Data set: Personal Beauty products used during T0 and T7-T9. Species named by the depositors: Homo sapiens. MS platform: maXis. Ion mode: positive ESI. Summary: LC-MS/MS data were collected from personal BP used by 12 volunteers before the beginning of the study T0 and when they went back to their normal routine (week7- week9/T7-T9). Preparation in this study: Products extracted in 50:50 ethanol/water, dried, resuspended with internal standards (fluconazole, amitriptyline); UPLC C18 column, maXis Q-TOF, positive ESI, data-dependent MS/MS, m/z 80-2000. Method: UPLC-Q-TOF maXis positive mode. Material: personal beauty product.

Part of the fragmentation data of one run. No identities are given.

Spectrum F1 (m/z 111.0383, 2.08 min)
ion at 79.017, 478
ion at 86.067, 190
ion at 87.003, 500
ion at 97.028, 999
ion at 99.018, 457

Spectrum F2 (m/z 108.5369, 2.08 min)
ion at 77.000, 360
ion at 86.999, 999
ion at 95.014, 607
ion at 95.068, 168
ion at 98.012, 464

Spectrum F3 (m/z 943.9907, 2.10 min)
ion at 281.181, 102
ion at 322.186, 95
ion at 516.989, 164
ion at 554.064, 197
ion at 565.068, 118
ion at 566.889, 118
ion at 616.943, 72
ion at 617.274, 43
ion at 617.719, 36
ion at 620.979, 111
ion at 676.948, 147
ion at 718.374, 85
ion at 727.274, 111
ion at 779.098, 98
ion at 795.879, 108
ion at 822.611, 23
ion at 825.093, 121
ion at 841.183, 20
ion at 848.713, 131
ion at 850.463, 102
ion at 862.664, 20
ion at 893.294, 177
ion at 922.000, 118
ion at 943.995, 999

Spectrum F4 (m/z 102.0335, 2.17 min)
ion at 79.017, 568
ion at 88.023, 999
ion at 90.097, 321
ion at 90.525, 568
ion at 90.688, 101
ion at 99.513, 412
ion at 99.532, 898
ion at 99.571, 403
ion at 99.666, 284

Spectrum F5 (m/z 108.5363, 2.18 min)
ion at 89.942, 999
ion at 98.933, 257
ion at 98.957, 212
ion at 107.021, 848

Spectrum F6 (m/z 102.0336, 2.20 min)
ion at 79.018, 999
ion at 79.043, 462
ion at 87.001, 247
ion at 88.024, 462
ion at 97.026, 516

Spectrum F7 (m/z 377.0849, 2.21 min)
ion at 109.878, 269
ion at 151.095, 206
ion at 156.147, 231
ion at 179.018, 201
ion at 203.071, 214
ion at 205.031, 172
ion at 208.998, 164
ion at 229.107, 185
ion at 232.068, 147
ion at 239.083, 164
ion at 239.138, 160
ion at 245.943, 206
ion at 256.935, 185
ion at 257.129, 256
ion at 263.135, 130
ion at 295.192, 113
ion at 297.187, 155
ion at 315.145, 239
ion at 321.226, 155
ion at 331.213, 243
ion at 337.117, 118
ion at 342.206, 185
ion at 347.189, 176
ion at 349.196, 155
ion at 355.049, 134
ion at 355.195, 235
ion at 356.076, 248
ion at 362.338, 231
ion at 375.057, 206
ion at 377.090, 999

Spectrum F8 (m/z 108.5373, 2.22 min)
ion at 87.005, 319
ion at 97.516, 377
ion at 98.441, 53
ion at 98.514, 999
ion at 98.814, 138
ion at 99.501, 234
ion at 99.729, 85

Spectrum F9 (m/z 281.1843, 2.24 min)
ion at 111.082, 354
ion at 156.137, 292
ion at 177.107, 335
ion at 178.048, 273
ion at 178.115, 397
ion at 184.175, 316
ion at 185.155, 168
ion at 204.129, 273
ion at 223.175, 211
ion at 224.186, 285
ion at 224.925, 285
ion at 235.042, 335
ion at 251.070, 465
ion at 255.014, 192
ion at 256.180, 273
ion at 263.029, 236
ion at 263.238, 292
ion at 265.167, 211
ion at 270.091, 298
ion at 281.185, 999

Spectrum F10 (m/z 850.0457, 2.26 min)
ion at 281.183, 999
ion at 299.924, 468
ion at 344.350, 495
ion at 365.684, 54
ion at 451.978, 351
ion at 583.029, 360
ion at 595.053, 378
ion at 601.062, 315
ion at 655.830, 216
ion at 664.898, 306
ion at 671.044, 216
ion at 675.971, 558
ion at 680.957, 252
ion at 693.994, 270
ion at 703.031, 477
ion at 712.063, 342
ion at 747.310, 198
ion at 748.088, 315
ion at 748.550, 315
ion at 761.480, 441
ion at 802.178, 297
ion at 808.009, 396
ion at 808.988, 486

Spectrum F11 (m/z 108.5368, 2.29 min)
ion at 87.002, 414
ion at 90.948, 598
ion at 95.607, 445
ion at 97.542, 153
ion at 98.511, 999
ion at 103.107, 76

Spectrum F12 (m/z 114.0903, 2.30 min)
ion at 102.530, 229
ion at 114.089, 999
